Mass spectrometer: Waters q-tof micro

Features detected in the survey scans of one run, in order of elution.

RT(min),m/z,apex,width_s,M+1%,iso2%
1.35,482.361,1.1e4,4,34,-
1.36,526.440,1.4e3,1,-,-
1.36,570.454,1.5e3,3,31,-
1.36,338.341,2.4e3,9,-,-
1.37,659.272,1.7e3,2,-,-
1.37,270.316,1.1e4,3,24,-
1.37,330.338,7.1e3,2,18,6
1.38,526.428,2.1e3,3,28,-
1.39,621.310,4.0e3,4,47,-
1.39,508.375,3.5e3,3,-,-
1.39,438.297,1.6e3,4,27,-
1.41,1148.311,4.6e3,2,35,-
1.41,1163.788,3.2e3,3,73,-
1.41,1164.788,2.5e3,3,-,-
1.41,900.600,1.4e3,2,-,-
1.41,563.661,7.0e3,2,-,-
1.41,545.408,3.2e3,3,-,-
1.41,563.802,3.2e3,2,-,-
1.41,563.635,2.1e3,2,-,-
1.41,647.372,2.1e3,3,40,-
1.41,863.594,2.0e3,2,115,-
1.41,482.402,1.6e3,3,-,-
1.42,866.603,3.1e3,3,105,-
1.42,301.187,2.5e3,4,38,-
1.42,582.391,4.1e3,3,66,-
1.42,621.298,1.4e3,2,-,-
1.43,104.107,3.1e3,5,-,-
1.44,653.388,6.3e3,6,37,-
1.46,428.373,4.8e3,3,30,-
1.47,377.327,1.6e3,3,24,-
1.53,326.307,4.7e3,3,19,-
1.56,436.355,4.1e3,3,-,-
1.56,256.264,1.8e3,3,-,-
1.56,104.107,1.6e3,3,-,-
1.58,338.342,1.8e3,14,-,-
1.58,526.376,1.4e3,2,-,-
1.59,430.388,5.0e3,3,-,-
1.59,550.387,2.6e3,3,-,-
1.60,363.182,1.8e3,2,21,-
1.61,362.301,1.8e3,3,-,-
1.61,422.266,1.7e3,3,-,-
1.61,431.385,5.5e3,3,-,-
1.61,175.149,4.7e3,3,-,-
1.61,237.148,3.6e3,3,16,-
1.61,406.294,1.7e3,3,19,-
1.61,211.169,1.6e3,3,-,-
1.61,109.102,1.4e3,3,-,-
1.62,424.282,9.3e3,4,24,6
1.62,408.309,6.3e3,3,21,6
1.62,250.178,5.9e3,4,16,-
1.62,266.173,3.1e3,3,-,-
1.62,209.155,2.0e3,3,-,-
1.62,221.175,4.2e3,3,-,-
1.62,266.152,2.3e3,3,-,-
1.62,163.149,1.8e3,3,-,-
1.62,228.196,7.4e3,3,-,-
1.62,173.133,2.7e3,3,14,-
1.62,226.180,1.8e3,3,-,-
1.62,222.181,1.5e3,4,-,-
1.63,193.159,3.6e3,3,-,-
1.63,282.280,7.3e3,3,18,-
1.64,482.323,3.1e3,3,28,-
1.65,369.384,3.1e3,3,33,-
1.71,425.290,1.6e3,1,-,-
1.72,508.376,6.1e3,3,32,7
1.72,266.170,2.8e3,4,-,-
1.72,163.148,2.1e3,3,-,-
1.72,244.190,1.8e3,3,-,-
1.72,211.168,1.5e3,3,19,-
1.72,362.300,1.4e3,3,-,-
1.72,424.281,6.6e3,3,22,15
1.72,228.196,6.2e3,3,15,-
1.72,237.149,4.7e3,3,-,-
1.72,175.148,4.4e3,3,14,-
1.72,431.383,4.0e3,3,24,-
1.72,193.158,2.8e3,3,16,-
1.72,362.303,1.5e3,2,-,-
1.72,250.178,5.1e3,3,-,-
1.72,221.175,3.9e3,3,-,-
1.72,266.148,1.7e3,2,-,-
1.73,181.160,2.5e3,2,-,-
1.73,266.151,1.7e3,3,-,-
1.79,510.392,4.5e3,3,-,-
1.80,104.107,1.7e3,3,-,-
1.85,384.383,3.7e3,2,29,-
1.89,591.451,2.8e3,2,-,-
1.91,301.213,2.4e3,2,-,-
1.93,340.394,1.6e3,3,-,-
1.94,379.319,1.4e3,2,36,-
1.95,379.314,1.5e3,2,-,-
2.04,971.562,1.6e3,3,60,29
2.07,464.386,1.5e3,2,-,-
2.12,310.311,3.4e3,2,-,-
2.20,338.342,2.4e3,21,-,-
2.20,437.345,2.8e3,3,-,-
2.21,803.543,1.0e4,2,50,16
2.21,167.034,9.8e3,3,14,-
2.22,430.243,9.8e3,3,-,-
2.22,436.342,7.4e3,3,-,-
2.22,279.160,6.5e3,3,17,5
2.22,431.241,3.8e3,3,-,-
2.23,666.362,2.1e3,3,44,-
2.23,621.311,6.7e3,3,35,9
2.23,679.362,1.8e3,3,-,-
2.24,643.291,1.6e3,3,-,-
2.24,720.516,1.5e3,2,-,-
2.24,659.268,3.2e3,3,38,-
2.25,279.163,2.0e3,2,-,-
2.27,402.345,5.0e3,3,-,-
2.27,393.298,5.0e3,3,29,-
2.27,536.408,2.5e3,3,31,-
2.29,409.276,2.6e3,2,-,-
2.29,371.317,2.1e3,2,27,-
2.29,129.055,1.7e3,2,-,-
2.30,1027.590,2.3e3,3,75,39
2.32,748.548,1.4e3,3,65,-
2.34,622.447,2.7e3,3,30,-
2.34,338.343,2.4e3,8,-,-
2.34,822.561,2.1e3,3,-,-
2.37,648.454,1.7e3,4,28,-
2.40,746.531,2.3e3,6,-,-
2.40,298.311,2.2e3,3,30,-
2.40,722.534,5.8e3,3,37,13
2.41,494.360,3.3e3,3,35,-
2.44,720.516,1.5e3,4,-,-
2.45,958.569,1.6e3,2,32,-
2.46,748.549,1.1e4,4,-,-
2.46,934.640,4.3e3,2,69,22
2.46,939.593,1.6e3,4,-,-
2.47,749.554,5.0e3,3,30,-
2.48,799.565,2.3e3,3,-,-
2.49,798.563,4.4e3,3,-,-
2.50,368.426,8.8e3,3,31,-
2.50,746.532,3.4e3,5,46,-
2.51,338.342,3.8e3,13,-,-
2.51,329.242,1.4e3,2,-,-
2.51,772.543,1.5e3,14,-,-
2.52,770.533,1.9e3,4,52,-
2.52,824.577,1.6e3,3,-,-
2.53,734.533,2.9e3,3,53,-
2.54,746.538,1.8e3,2,45,-
2.55,774.556,2.0e3,1,-,-
2.58,774.563,4.1e3,4,-,-
2.60,775.565,1.9e3,5,-,-
2.63,822.482,5.6e3,3,-,-
2.66,749.551,2.6e3,2,-,-
2.68,634.477,1.6e3,2,-,-
2.69,736.550,3.5e3,3,43,-
2.69,718.536,1.5e3,2,-,-
2.70,750.562,2.3e3,4,-,-
2.71,321.316,9.9e3,3,23,-
2.71,360.324,8.6e3,3,28,-
2.71,675.676,7.5e3,2,49,12
2.72,303.305,2.8e3,2,-,-
2.72,734.533,2.2e3,3,51,-
2.72,746.531,1.8e3,4,-,-
2.74,800.578,1.4e3,5,55,-
2.74,763.577,1.9e3,1,-,-
2.74,762.564,4.0e3,4,-,-
2.75,763.566,2.3e3,3,-,-
2.79,736.572,1.6e3,2,-,-
2.81,438.502,2.2e3,2,33,-
2.83,748.548,9.5e3,10,46,-
2.84,750.562,5.5e3,3,-,-
2.85,802.588,1.6e3,3,-,-
2.85,751.566,2.2e3,4,32,7
2.87,802.597,1.4e3,2,-,-
2.89,722.532,2.6e3,3,48,20
2.89,798.563,1.5e3,7,-,-
2.92,800.575,1.4e3,3,-,-
2.94,338.342,3.4e3,43,-,-
2.94,684.497,1.8e3,2,38,-
2.94,746.532,2.3e3,4,-,-
2.94,736.571,1.6e3,2,-,-
2.96,622.480,1.6e3,3,47,-
2.96,676.492,1.2e4,4,43,16
2.97,802.543,1.4e3,2,-,-
2.98,752.514,1.5e3,2,-,-
2.98,852.555,3.5e3,2,48,17
2.99,772.548,5.3e3,3,44,-
2.99,566.455,2.3e3,3,-,-
3.00,752.522,2.6e3,9,-,-
3.00,788.524,1.8e3,2,-,-
3.00,853.559,1.8e3,2,-,-
3.01,770.530,1.7e3,3,-,-
3.03,547.474,1.4e3,2,39,-
3.04,798.563,6.5e3,3,44,-
3.05,702.507,1.1e4,8,45,13
3.05,814.537,2.0e3,2,49,35
3.05,726.507,4.0e3,5,42,-
3.05,736.545,2.1e3,3,39,-
3.07,802.537,1.7e3,4,42,-
3.07,800.578,2.1e3,3,-,-
3.08,774.564,8.3e3,4,50,-
3.08,768.575,1.5e3,3,-,-
3.10,750.563,5.9e3,4,53,-
3.10,452.516,1.9e3,2,-,-
3.10,772.546,1.7e3,2,52,-
3.11,722.536,2.8e3,3,-,-
3.11,828.559,1.9e3,3,-,-
